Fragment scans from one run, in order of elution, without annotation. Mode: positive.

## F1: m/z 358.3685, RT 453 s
358.3687 100
340.3602 13
106.0868 5
102.0930 3

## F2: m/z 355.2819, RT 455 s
355.2784 68
340.3576 100
106.0868 25

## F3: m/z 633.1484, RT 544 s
633.1495 100
374.0999 3
373.0991 3
361.0309 5
358.0694 6
357.0676 21
356.0703 7
355.0688 8
301.0585 8
300.0555 3
299.0625 7
287.0095 4
286.0139 3
285.0081 3
227.0443 4
225.0502 5
224.0643 4
223.0629 8

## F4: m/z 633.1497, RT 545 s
633.1497 100
373.1022 3
361.0253 4
359.0298 3
358.0682 5
357.0678 16
356.0715 8
355.0715 10
301.0608 8
300.0618 6
299.0621 6
287.0085 6
286.0078 4
285.0100 5
227.0408 3
225.0595 6
224.0644 4
223.0651 9

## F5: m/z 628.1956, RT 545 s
429.0866 12
371.0992 30
359.0278 29
357.0690 24
356.0701 43
355.0703 100
301.0590 15
300.0616 19
299.0607 67
286.0091 10
285.0089 57
281.0507 11
225.0440 28
224.0644 12
223.0635 69
167.0545 13
149.0430 8
91.0579 7

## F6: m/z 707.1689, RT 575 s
707.1662 100
431.0801 4
373.0985 4
371.1009 4
361.0266 6
359.0644 4
359.0251 4
358.0665 3
357.0675 13
356.0695 9
355.0701 10
301.0581 6
300.0620 5
299.0594 5
285.0103 3
225.0642 3
224.0604 5
223.0611 5

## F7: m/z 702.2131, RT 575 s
430.0931 11
429.0871 22
371.0994 25
361.0290 12
359.0291 53
357.0722 21
356.0704 34
355.0699 100
301.0599 11
300.0638 21
299.0616 73
297.0820 14
285.0070 38
281.0519 11
225.0412 20
224.0621 10
223.0638 50
167.0566 9

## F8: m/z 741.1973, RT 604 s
503.1091 13
429.0908 10
416.0358 15
415.0371 29
360.0311 15
359.0262 57
355.0691 21
344.9793 18
341.0181 13
301.0574 15
300.0629 24
299.0626 100
281.0501 19
239.0951 34
225.0429 20
167.0553 44
149.0451 27
147.0664 11

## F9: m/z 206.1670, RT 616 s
192.1460 14
191.1423 100
175.1103 11
163.1108 13
161.0905 4
147.0800 7
135.0800 5
119.0871 5

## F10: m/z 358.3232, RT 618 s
343.2968 18
273.2226 9
245.1931 6
233.1922 5
220.1789 11
219.1739 100
217.1578 6
205.1603 8
203.1444 16
115.9630 7

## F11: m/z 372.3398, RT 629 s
287.2365 2
234.1939 17
233.1903 100
232.1845 3
218.1608 4
217.1583 25
177.1283 3
175.1121 3
173.1296 4
161.0951 2

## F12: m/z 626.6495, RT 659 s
625.0383 9
624.0348 75
623.0316 100
559.0201 9
542.0058 9
541.0066 19
540.0075 7
478.9891 4
477.9930 7
476.9990 5
457.9839 3
416.9828 4
191.9053 4
190.9036 16

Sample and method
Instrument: impact
Run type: blank
Method: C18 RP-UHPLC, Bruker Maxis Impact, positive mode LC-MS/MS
